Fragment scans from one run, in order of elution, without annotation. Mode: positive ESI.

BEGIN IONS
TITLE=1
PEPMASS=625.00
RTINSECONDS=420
84.9598 5
100.1125 16
124.0763 6
143.1179 11
149.0236 12
172.0765 7
201.0466 6
207.0662 15
222.1270 8
225.1967 35
226.1993 5
229.0480 5
265.1079 10
268.2064 6
278.1397 8
279.0951 5
326.1732 8
339.1574 10
360.2169 14
373.1987 9
382.1992 100
383.2025 22
END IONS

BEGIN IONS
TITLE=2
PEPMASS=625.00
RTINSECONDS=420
100.1126 6
124.0769 7
143.1181 4
149.0238 7
172.0765 4
201.0476 3
207.0659 9
222.1261 3
225.1969 11
254.1914 3
265.1078 7
268.2069 3
278.1394 9
279.0941 3
326.1730 7
360.2175 15
361.2201 3
373.1986 4
382.1994 100
382.3974 3
383.2032 24
413.1239 4
END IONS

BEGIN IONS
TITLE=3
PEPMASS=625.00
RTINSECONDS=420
100.1129 3
124.0766 7
149.0239 6
152.1075 3
206.1546 3
207.0661 8
222.1219 2
225.1968 4
229.0484 2
265.1081 6
278.1396 9
279.0948 2
326.1736 7
355.0815 2
360.2176 15
361.2210 3
373.1993 2
382.1997 100
382.3976 3
383.2030 22
384.2062 3
413.1248 5
END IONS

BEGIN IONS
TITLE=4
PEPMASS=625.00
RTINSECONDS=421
84.9601 3
124.0767 7
149.0238 7
152.1075 2
201.0474 2
206.1546 3
207.0662 9
229.0486 2
252.1749 3
254.1910 2
265.1078 7
278.1398 9
326.1729 7
355.0821 3
360.2174 15
361.2202 3
382.1995 100
382.3977 3
383.2027 21
384.2058 2
413.1243 6
425.1599 3
END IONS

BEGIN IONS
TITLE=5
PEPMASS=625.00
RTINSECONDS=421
84.9602 4
124.0765 6
149.0242 10
152.1081 3
201.0478 4
207.0664 12
229.0488 4
252.1763 5
265.1088 9
266.1928 3
268.2084 3
278.1402 9
279.0948 4
282.2233 3
326.1741 7
355.0827 3
360.2178 14
361.2213 4
382.1999 100
383.2034 21
413.1246 7
425.1600 4
END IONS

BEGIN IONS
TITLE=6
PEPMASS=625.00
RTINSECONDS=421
84.9603 7
124.0771 6
149.0240 16
201.0474 7
207.0657 20
229.0486 5
252.1758 10
254.1912 5
265.1082 15
266.1918 5
278.1405 8
279.0949 7
326.1740 7
360.2174 14
382.1997 100
383.2031 22
413.1241 9
425.1607 8
485.2390 6
491.2654 5
511.1584 6
599.2101 5
END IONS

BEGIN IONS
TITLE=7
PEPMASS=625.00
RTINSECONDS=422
84.9603 17
116.0708 26
149.0244 33
201.0470 13
207.0659 42
252.1753 22
265.1082 30
266.1920 13
268.2068 11
270.2425 43
279.0939 13
330.2651 18
360.2186 15
382.1998 100
383.2035 21
413.1246 16
425.1607 15
429.1900 12
485.2391 15
488.2595 20
511.1594 20
599.2115 14
END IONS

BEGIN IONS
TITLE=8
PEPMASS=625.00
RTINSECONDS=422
84.9602 19
116.0713 66
149.0239 38
201.0475 17
207.0665 54
229.0486 14
252.1758 22
265.1081 34
266.1926 16
268.2067 14
270.2433 100
271.2472 16
279.0949 18
330.2655 48
382.1999 42
413.1242 20
429.1895 23
485.2381 16
488.2597 30
491.2646 13
511.1593 24
599.2115 18
END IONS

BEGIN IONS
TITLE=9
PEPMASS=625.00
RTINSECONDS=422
84.9599 14
116.0710 68
149.0238 30
201.0476 13
207.0659 43
229.0488 14
252.1753 14
254.1913 12
265.1077 26
266.1917 13
268.2066 10
270.2430 100
271.2463 15
279.0938 15
330.2647 52
357.2047 11
382.1998 12
413.1242 21
429.1896 24
488.2598 19
511.1581 15
599.2108 16
END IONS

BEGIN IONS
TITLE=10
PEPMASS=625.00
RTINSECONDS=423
84.9602 16
116.0709 62
149.0243 32
201.0478 15
207.0657 46
229.0492 14
240.2332 92
241.2365 14
254.1914 13
265.1079 29
266.1917 16
270.2432 100
271.2466 16
279.0947 17
330.2654 49
357.2046 29
413.1241 25
429.1900 34
445.2702 18
488.2579 13
511.1566 13
599.2112 16
END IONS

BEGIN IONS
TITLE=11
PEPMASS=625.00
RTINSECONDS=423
84.9597 2
116.0709 6
149.0239 5
201.0471 3
206.0465 6
207.0649 7
240.2331 100
241.2362 17
265.1077 4
266.1922 2
270.2428 10
279.0942 3
307.2726 2
330.2652 5
357.2044 7
413.1233 4
423.2897 9
429.1890 6
445.2713 18
446.2742 4
461.2404 3
599.2133 3
END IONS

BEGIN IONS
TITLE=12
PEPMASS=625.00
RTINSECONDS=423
116.0710 3
149.0238 3
183.1752 5
206.0466 19
207.0636 5
231.1225 3
240.2327 100
241.2358 14
265.1085 3
270.2423 4
285.2911 4
307.2729 7
357.2049 6
423.2899 34
424.2932 8
429.1898 4
442.2639 3
445.2713 49
446.2747 11
447.2660 5
461.2413 7
599.2222 3
END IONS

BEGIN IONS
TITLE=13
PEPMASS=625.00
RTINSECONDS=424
183.1750 3
206.0465 9
207.0613 1
231.1221 1
240.2329 100
241.2364 15
242.2405 1
285.2908 2
307.2728 3
423.2895 22
424.2926 5
425.2900 2
442.2628 1
445.2711 24
446.2743 5
447.2674 2
461.2413 2
END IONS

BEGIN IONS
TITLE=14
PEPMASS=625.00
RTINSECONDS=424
183.1750 2
206.0466 5
240.2329 100
241.2361 16
242.2382 1
307.2729 2
423.2906 14
424.2932 2
445.2716 14
446.2747 3
447.2686 1
461.2426 1
END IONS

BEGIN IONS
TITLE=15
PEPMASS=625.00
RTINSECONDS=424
183.1749 1
206.0464 4
240.2332 100
241.2363 16
242.2404 1
307.2727 2
423.2895 12
424.2927 3
445.2714 11
446.2742 2
461.2421 1
END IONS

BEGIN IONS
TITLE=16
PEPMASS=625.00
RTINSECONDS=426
84.9601 2
149.0240 6
201.0469 3
206.0468 5
207.0656 7
222.1284 7
240.2330 100
241.2363 17
254.1928 2
265.1078 10
279.0945 3
339.1578 2
423.2891 8
445.2706 15
446.2732 3
461.2389 3
509.1426 10
510.1458 2
510.2715 3
511.1576 8
529.2635 2
560.2489 3
END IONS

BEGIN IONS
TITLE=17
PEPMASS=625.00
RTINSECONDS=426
84.9604 8
149.0239 15
201.0470 7
207.0659 17
207.1049 6
222.1285 28
223.1321 7
240.2331 100
241.2362 16
254.2100 7
263.0930 6
265.1082 25
279.0945 6
339.1572 5
423.2886 8
425.1590 7
445.2702 14
509.1428 28
510.1467 7
510.2737 6
511.1580 15
560.2475 9
END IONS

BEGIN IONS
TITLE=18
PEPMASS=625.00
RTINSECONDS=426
84.9601 21
149.0239 39
201.0473 19
207.0657 47
207.1042 17
221.1196 14
222.1283 94
223.1321 20
236.1438 19
240.2329 100
241.2353 15
254.2101 65
265.1078 56
279.0939 19
339.1576 25
411.1624 13
425.1595 20
429.1889 22
445.2705 14
509.1424 55
511.1581 30
560.2476 28
END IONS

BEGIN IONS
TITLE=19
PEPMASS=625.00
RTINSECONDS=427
84.9604 17
149.0237 37
201.0470 17
207.0655 41
207.1048 17
221.1201 15
222.1281 90
223.1330 19
236.1436 24
238.1585 13
240.2331 45
254.2108 100
255.2148 15
265.1077 51
279.0944 18
339.1572 37
411.1631 18
425.1604 14
429.1893 30
509.1427 35
511.1574 30
560.2469 26
END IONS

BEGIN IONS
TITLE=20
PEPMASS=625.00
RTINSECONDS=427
84.9600 15
149.0235 32
201.0473 14
207.0656 40
207.1041 14
221.1208 17
222.1279 76
223.1330 16
236.1439 25
240.1739 12
240.2325 23
254.2108 100
255.2143 15
265.1078 50
279.0948 16
339.1573 45
411.1634 20
418.3331 13
429.1895 29
509.1423 22
511.1580 36
560.2470 26
END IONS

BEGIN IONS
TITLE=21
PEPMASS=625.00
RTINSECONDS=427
84.9599 21
149.0238 49
151.0328 17
201.0469 21
207.0652 60
221.1199 19
222.1279 79
229.0478 17
236.1438 33
240.1748 24
240.2328 28
254.2104 100
265.1078 75
279.0940 22
286.2537 16
339.1573 61
411.1630 28
429.1890 34
451.1003 18
509.1422 26
511.1570 61
560.2474 39
END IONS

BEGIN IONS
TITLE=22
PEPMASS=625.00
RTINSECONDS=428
84.9602 24
149.0236 62
201.0467 23
207.0656 81
222.1285 69
229.0482 26
236.1435 33
240.1753 37
240.2328 23
254.2093 71
265.1077 100
279.0942 24
339.1572 53
411.1638 28
429.1889 27
451.1011 22
509.1428 38
511.1585 86
519.1847 21
529.2614 24
532.2849 22
560.2479 54
END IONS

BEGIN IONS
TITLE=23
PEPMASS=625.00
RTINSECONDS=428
84.9598 27
149.0237 66
201.0471 24
207.0657 88
222.1278 44
222.1863 25
229.0482 29
236.1439 26
240.1753 48
240.2325 22
254.2084 39
265.1078 100
279.0950 27
339.1570 32
387.1587 31
509.1433 42
511.1575 79
519.1844 29
529.2620 30
532.2842 40
560.2468 52
561.2526 21
END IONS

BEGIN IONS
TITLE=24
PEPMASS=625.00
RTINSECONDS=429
84.9598 27
149.0239 66
201.0470 30
207.0656 89
222.1282 26
222.1857 32
229.0485 32
240.1752 48
240.2334 22
265.1078 100
279.0946 32
286.2538 22
381.1410 27
387.1586 43
411.1725 22
425.1594 24
509.1422 39
511.1581 71
519.1857 41
529.2618 31
532.2846 44
560.2472 53
END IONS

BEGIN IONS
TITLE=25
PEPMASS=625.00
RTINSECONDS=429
84.9604 32
149.0237 67
201.0473 33
207.0655 93
222.1856 33
229.0476 36
240.1747 40
254.1912 25
265.1074 100
279.0936 31
286.2538 26
381.1420 33
387.1584 53
395.1681 37
411.1766 30
425.1609 37
509.1424 30
511.1584 58
519.1843 50
532.2847 38
535.2905 23
560.2471 50
END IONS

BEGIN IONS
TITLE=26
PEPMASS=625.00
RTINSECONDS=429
84.9599 32
149.0237 68
201.0471 32
207.0657 91
222.1857 28
229.0484 37
252.1754 27
254.1914 33
265.1076 100
279.0939 35
286.2533 30
381.1411 36
387.1578 55
395.1678 49
405.1629 28
411.1766 58
425.1625 42
511.1565 55
519.1849 61
560.2469 38
569.2006 41
573.2870 32
END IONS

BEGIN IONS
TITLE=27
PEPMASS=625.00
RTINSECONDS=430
84.9599 35
149.0238 62
201.0478 32
207.0657 93
229.0483 33
254.1908 41
265.1075 100
279.0949 36
286.2538 30
288.2901 35
296.3312 32
339.1578 29
387.1587 47
395.1671 48
405.1618 31
411.1755 79
425.1611 34
511.1587 50
519.1841 69
560.2469 33
569.2002 51
573.2872 34
END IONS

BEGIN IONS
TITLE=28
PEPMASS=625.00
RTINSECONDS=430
84.9601 39
149.0238 66
201.0467 40
207.0659 97
229.0479 35
254.1913 41
265.1077 100
279.0946 46
286.2532 27
288.2904 49
296.3318 74
339.1569 37
387.1587 32
395.1687 43
405.1630 30
411.1738 86
425.1613 28
511.1584 53
519.1845 80
560.2475 33
569.2004 45
573.2879 28
END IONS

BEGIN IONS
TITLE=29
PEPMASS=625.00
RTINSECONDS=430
84.9600 40
91.0546 23
149.0239 63
201.0462 35
207.0658 95
229.0472 33
240.2328 34
254.1909 35
265.1078 90
268.2058 30
279.0940 38
286.2538 27
288.2896 43
296.3319 100
339.1565 40
387.1601 25
395.1693 27
411.1711 73
511.1580 45
519.1848 92
560.2467 29
569.1990 31
END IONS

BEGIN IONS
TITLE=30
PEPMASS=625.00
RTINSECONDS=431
84.9598 33
149.0234 56
201.0473 34
207.0655 88
214.2535 26
229.0479 35
236.1443 21
240.2327 72
254.1913 28
265.1082 80
268.2060 26
279.0944 38
286.2536 22
288.2896 23
296.3319 100
339.1564 31
353.1449 25
411.1682 55
511.1587 34
519.1842 96
529.2637 25
560.2478 22
END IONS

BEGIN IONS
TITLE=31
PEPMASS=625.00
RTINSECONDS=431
84.9599 22
149.0242 38
201.0478 22
207.0660 55
214.2538 75
229.0481 23
236.1443 15
240.2328 100
254.1916 15
265.1080 45
268.2064 15
279.0947 22
286.2533 15
296.3318 49
331.1530 14
339.1570 19
411.1662 22
443.2542 15
511.1589 17
519.1843 60
520.1884 14
554.2987 19
END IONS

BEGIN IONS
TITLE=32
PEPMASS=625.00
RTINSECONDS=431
84.9602 13
149.0238 21
201.0464 12
207.0661 32
214.2536 100
215.2567 16
229.0477 11
240.2328 87
241.2362 12
254.1920 9
265.1073 23
268.2077 9
279.0939 11
286.2535 9
296.3316 20
331.1528 16
443.2531 10
519.1848 39
520.1882 9
553.1322 9
554.2972 16
573.2882 13
END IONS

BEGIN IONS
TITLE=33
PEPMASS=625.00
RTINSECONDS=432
84.9604 9
149.0237 14
201.0470 8
207.0657 20
214.2536 100
215.2567 15
229.0474 6
240.2329 55
241.2365 9
254.1910 6
265.1076 15
268.2077 5
279.0935 8
286.2532 7
296.3317 10
331.1522 17
443.2545 7
519.1844 29
520.1880 7
553.1315 6
554.2980 12
573.2887 10
END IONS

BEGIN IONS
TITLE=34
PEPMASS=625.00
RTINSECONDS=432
84.9599 7
149.0235 14
201.0472 8
207.0661 18
214.2537 100
215.2566 15
229.0481 7
240.2330 38
241.2362 6
254.1921 6
265.1079 14
279.0949 8
286.2535 7
296.3320 7
331.1524 21
425.1625 5
511.1593 6
519.1841 29
520.1880 6
553.1340 7
554.2966 7
573.2870 8
END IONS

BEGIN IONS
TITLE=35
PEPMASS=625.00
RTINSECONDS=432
84.9603 10
149.0237 17
201.0469 9
207.0659 23
214.2536 100
215.2570 15
229.0482 7
240.2329 29
254.1913 9
265.1078 17
266.1898 8
279.0943 11
286.2534 10
331.1527 26
511.1591 11
513.2677 10
519.1849 41
520.1884 8
553.1326 6
554.2983 6
557.3027 6
573.2863 8
END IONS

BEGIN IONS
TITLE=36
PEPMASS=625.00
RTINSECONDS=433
84.9601 17
91.0544 9
149.0238 30
201.0470 15
207.0658 38
214.2536 100
215.2566 15
229.0485 11
240.2329 22
254.1907 16
265.1082 26
266.1920 12
279.0944 16
286.2529 15
298.2536 10
331.1524 31
511.1579 26
513.2675 39
514.2689 9
519.1843 66
520.1880 14
553.1329 9
END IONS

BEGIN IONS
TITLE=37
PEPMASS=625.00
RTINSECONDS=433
84.9599 24
91.0549 15
105.0703 15
149.0240 41
201.0475 26
207.0658 57
214.2537 81
229.0480 16
240.2324 14
254.1904 38
265.1083 39
266.1919 17
279.0943 24
286.2537 22
298.2538 19
331.1534 30
511.1586 55
513.2672 97
514.2704 24
519.1847 100
520.1891 24
617.3149 15
END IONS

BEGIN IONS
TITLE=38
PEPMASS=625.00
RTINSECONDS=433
84.9598 24
91.0548 14
105.0701 16
149.0237 38
201.0468 21
207.0658 49
214.2535 40
229.0488 14
254.1906 51
265.1078 34
266.1923 13
279.0943 23
286.2534 20
298.2530 15
299.1837 26
331.1528 13
511.1585 53
513.2675 100
514.2700 23
519.1843 87
520.1887 18
573.2883 13
END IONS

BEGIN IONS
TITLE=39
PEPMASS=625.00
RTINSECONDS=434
84.9602 30
91.0549 20
105.0711 17
149.0240 43
201.0475 30
207.0659 60
214.2540 28
254.1906 73
265.1078 43
279.0944 30
280.2073 17
286.2540 24
298.2537 17
299.1839 84
301.1889 23
411.1644 19
511.1579 55
513.2671 95
514.2708 22
519.1846 100
520.1899 22
573.2892 26
END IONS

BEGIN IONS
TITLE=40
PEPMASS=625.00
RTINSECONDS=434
84.9600 17
149.0238 26
172.1703 16
201.0474 18
207.0661 34
228.1393 13
236.1443 13
254.1912 45
265.1086 26
279.0941 17
286.2534 13
299.1837 100
300.1875 15
301.1891 19
411.1637 13
511.1594 22
513.2676 34
519.1851 56
520.1885 13
569.2005 12
573.2886 21
576.3115 16
END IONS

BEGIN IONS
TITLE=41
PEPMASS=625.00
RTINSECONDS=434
84.9601 13
149.0241 16
172.1700 25
201.0470 12
207.0658 21
228.1389 9
236.1437 12
254.1912 35
265.1075 18
279.0948 12
286.2540 11
299.1836 100
300.1874 16
301.1893 13
511.1602 8
513.2693 12
519.1841 35
520.1882 8
569.2020 11
573.2896 18
576.3095 14
609.1597 13
END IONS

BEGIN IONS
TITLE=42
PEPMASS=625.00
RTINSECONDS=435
84.9599 11
88.0759 9
149.0236 14
172.1700 39
201.0477 10
207.0656 19
228.1389 8
228.2693 17
236.1434 12
254.1909 32
265.1079 17
279.0934 10
286.2535 10
299.1834 100
300.1866 15
301.1884 9
519.1851 31
569.2008 12
573.2886 12
576.3109 10
609.1586 19
617.3144 10
END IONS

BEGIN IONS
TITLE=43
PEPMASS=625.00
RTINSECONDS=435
84.9602 14
88.0759 14
102.0917 10
149.0239 16
172.1700 59
201.0475 12
207.0665 20
222.1274 12
228.2691 45
236.1437 21
254.1912 47
255.1951 10
265.1082 19
279.0942 13
286.2534 11
299.1835 100
300.1867 16
519.1835 32
569.2004 15
573.2880 10
609.1593 29
617.3154 14
END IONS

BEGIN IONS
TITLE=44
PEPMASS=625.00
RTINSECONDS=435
84.9602 21
88.0761 20
149.0233 23
172.1702 83
201.0469 19
207.0660 30
221.1197 16
222.1281 24
228.2690 100
229.2727 16
236.1437 40
254.1909 81
255.1936 14
265.1078 30
279.0948 19
286.2534 17
299.1835 97
519.1844 42
569.1990 26
569.2578 17
609.1583 40
617.3149 17
END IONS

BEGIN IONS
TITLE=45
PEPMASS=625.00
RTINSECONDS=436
84.9602 19
149.0240 24
172.1703 60
201.0469 19
207.0657 31
221.1200 20
222.1271 24
228.2695 100
229.2729 16
230.2484 21
236.1439 49
242.2852 26
254.1914 79
265.1079 31
279.0945 18
286.2536 16
299.1840 46
511.1597 22
519.1852 34
569.1990 32
569.2574 44
609.1588 31
END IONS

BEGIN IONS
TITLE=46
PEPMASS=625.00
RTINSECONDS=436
84.9599 23
149.0237 31
172.1700 42
201.0470 20
207.0655 41
221.1198 25
222.1269 28
228.2693 97
230.2489 32
236.1437 59
242.2847 57
254.1907 79
265.1077 38
279.0945 23
299.1832 24
511.1573 50
519.1849 35
569.1967 38
569.2564 100
570.2593 29
573.2902 18
609.1583 37
END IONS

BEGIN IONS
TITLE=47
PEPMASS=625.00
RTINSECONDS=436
84.9602 17
149.0240 30
201.0466 17
207.0658 35
219.1875 17
221.1203 19
222.1279 22
228.2693 52
230.2489 22
236.1439 46
242.2849 53
254.1910 47
265.1076 32
279.0938 18
505.3354 16
511.1583 60
519.1852 21
569.1972 30
569.2562 100
570.2590 26
573.2879 17
609.1588 29
END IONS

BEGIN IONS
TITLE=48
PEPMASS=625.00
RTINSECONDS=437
84.9600 22
149.0238 35
201.0474 22
207.0657 43
219.1871 32
221.1207 20
222.1283 21
228.2691 34
236.1438 43
242.2850 56
254.1905 37
265.1077 37
279.0941 20
286.2536 20
431.2615 22
505.3341 21
511.1581 73
569.1968 30
569.2563 100
570.2600 27
609.1583 34
617.3140 25
END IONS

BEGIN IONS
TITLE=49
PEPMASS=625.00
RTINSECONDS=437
84.9598 26
149.0236 45
201.0469 25
207.0653 49
219.1867 43
222.1277 21
236.1436 41
242.2845 40
254.1909 36
265.1074 39
279.0936 30
286.2533 23
298.2534 24
431.2602 30
495.1264 21
505.3345 31
511.1578 100
512.1616 23
569.1979 36
569.2563 74
609.1569 31
617.3143 35
END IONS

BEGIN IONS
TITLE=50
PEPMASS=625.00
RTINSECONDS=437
84.9599 26
149.0235 50
201.0466 28
207.0655 55
219.1870 42
236.1434 28
242.2851 22
254.1903 31
265.1081 45
266.1913 22
279.0946 31
286.2532 27
298.2533 34
431.2599 41
495.1260 42
505.3338 38
511.1573 100
512.1613 25
569.1996 43
569.2557 36
609.1581 28
617.3140 38
END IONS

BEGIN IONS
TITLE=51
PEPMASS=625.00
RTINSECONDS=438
84.9598 31
149.0231 48
180.1387 24
201.0471 28
207.0656 57
219.1865 32
254.1909 32
265.1077 48
266.1910 24
279.0938 28
286.2537 31
298.2525 39
357.2021 21
411.1643 26
431.2616 49
495.1268 62
505.3349 59
511.1572 100
512.1605 26
569.1993 58
609.1589 29
617.3137 26
END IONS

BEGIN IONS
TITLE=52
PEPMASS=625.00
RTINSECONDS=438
84.9601 34
149.0241 55
180.1391 27
201.0469 30
207.0660 57
228.1403 21
254.1913 35
265.1083 54
279.0944 34
286.2532 37
298.2532 44
357.2029 27
411.1624 28
425.1600 21
431.2619 63
495.1267 63
505.3344 79
511.1585 100
512.1622 23
569.2008 82
570.2049 21
609.1595 30
END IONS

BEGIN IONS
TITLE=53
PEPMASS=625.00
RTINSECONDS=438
84.9600 31
91.0548 19
149.0236 46
201.0469 32
207.0658 61
228.1391 37
254.1907 32
262.1775 27
265.1080 56
266.1916 22
279.0930 36
286.2539 36
298.2528 33
357.2032 33
431.2603 68
495.1255 46
505.3345 98
506.3389 24
511.1573 80
569.2001 100
570.2040 26
609.1559 28
END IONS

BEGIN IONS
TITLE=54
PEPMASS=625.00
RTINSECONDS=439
84.9600 27
116.1075 16
149.0236 38
201.0473 30
207.0660 49
228.1395 39
254.1919 25
262.1782 55
265.1080 47
266.1912 17
279.0942 29
286.2538 30
298.2528 22
357.2032 29
431.2612 65
495.1268 21
505.3347 100
506.3378 25
511.1584 50
569.2000 94
570.2028 26
609.1594 24
END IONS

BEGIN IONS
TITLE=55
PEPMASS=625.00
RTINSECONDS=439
84.9600 73
91.0546 22
111.0448 36
116.1078 24
130.1595 32
149.0235 29
201.0481 25
207.0661 40
228.1392 38
254.1926 23
262.1786 100
265.1096 38
279.0935 28
286.2544 27
357.1713 30
357.2043 30
431.2635 60
505.3366 99
506.3401 24
511.1600 31
569.2028 86
570.2073 23
END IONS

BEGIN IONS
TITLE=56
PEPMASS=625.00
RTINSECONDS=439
84.9604 22
111.0451 25
130.1599 23
149.0241 26
201.0472 20
207.0657 34
228.1391 25
262.1783 94
263.1802 16
265.1087 34
279.0943 22
286.2535 20
357.1739 29
357.2047 27
431.2616 52
505.3356 100
506.3387 24
511.1599 24
560.2480 17
569.1998 81
570.2028 23
617.3148 28
END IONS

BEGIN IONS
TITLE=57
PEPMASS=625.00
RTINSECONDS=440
84.9604 18
111.0447 20
130.1592 20
149.0246 25
201.0470 18
207.0658 29
228.1398 15
262.1785 84
263.1810 14
265.1080 32
279.0937 16
286.2532 15
357.2050 22
431.2612 46
449.2508 14
505.3353 100
506.3385 22
511.1576 22
560.2490 24
569.2003 89
570.2029 24
617.3148 28
END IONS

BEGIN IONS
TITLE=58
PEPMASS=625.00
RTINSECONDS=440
84.9602 15
111.0447 13
130.1592 14
149.0246 23
201.0472 14
207.0660 29
262.1781 58
265.1079 32
268.2072 12
272.2577 13
279.0940 16
286.2537 15
357.2022 24
431.2615 36
437.1577 13
505.3351 97
506.3378 23
511.1581 23
560.2474 27
569.2005 100
570.2038 28
617.3137 19
END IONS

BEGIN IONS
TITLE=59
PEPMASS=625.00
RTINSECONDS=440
84.9600 12
149.0249 25
201.0473 11
207.0663 29
262.1777 29
265.1080 29
268.2072 11
272.2566 13
279.0941 11
286.2541 12
298.2544 11
300.2686 11
357.2033 22
431.2620 27
437.1588 12
505.3350 95
506.3387 22
511.1581 24
560.2476 27
569.2004 100
570.2034 27
617.3153 14
END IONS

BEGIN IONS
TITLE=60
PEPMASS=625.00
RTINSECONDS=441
84.9604 12
149.0248 24
201.0474 11
207.0656 29
228.1385 9
262.1780 14
265.1078 28
268.2066 10
279.0944 12
286.2526 10
298.2537 9
300.2693 11
357.2032 24
431.2612 21
437.1569 12
505.3348 97
506.3389 25
511.1585 33
560.2471 25
569.2003 100
570.2033 26
617.3139 11
END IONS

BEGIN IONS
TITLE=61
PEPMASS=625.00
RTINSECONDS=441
84.9602 10
149.0246 28
201.0473 11
207.0661 35
228.1397 10
265.1077 34
268.2073 9
279.0945 11
286.2537 11
355.0818 9
357.2037 39
431.2630 18
437.1590 11
505.3355 100
506.3390 24
511.1582 77
512.1617 19
551.1172 12
560.2481 23
569.2006 87
570.2037 26
617.3157 9
END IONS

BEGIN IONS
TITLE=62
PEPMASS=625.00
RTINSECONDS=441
149.0244 20
189.0556 9
201.0475 6
207.0660 23
228.1391 6
265.1081 25
279.0945 6
297.0408 8
355.0820 11
357.2040 31
358.2077 6
413.1240 6
431.2628 7
471.1662 9
505.3356 54
506.3389 13
511.1584 100
512.1625 26
551.1185 8
560.2488 12
569.2009 40
570.2049 12
END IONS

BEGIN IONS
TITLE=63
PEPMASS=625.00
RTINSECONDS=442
149.0241 14
189.0554 9
201.0473 3
207.0659 17
265.1078 18
297.0402 8
355.0821 11
357.2042 21
358.2079 4
413.1242 6
431.2612 3
471.1659 10
505.3355 29
506.3389 7
511.1582 100
511.3869 3
512.1619 25
513.1638 5
551.1177 4
560.2479 6
569.2008 19
570.2030 5
END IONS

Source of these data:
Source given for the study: cover crops
Method: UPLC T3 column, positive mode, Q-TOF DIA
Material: root exudate
Setting: hydroponic
Dataset: CoverCrop RootExudates LCMS/MS DIA
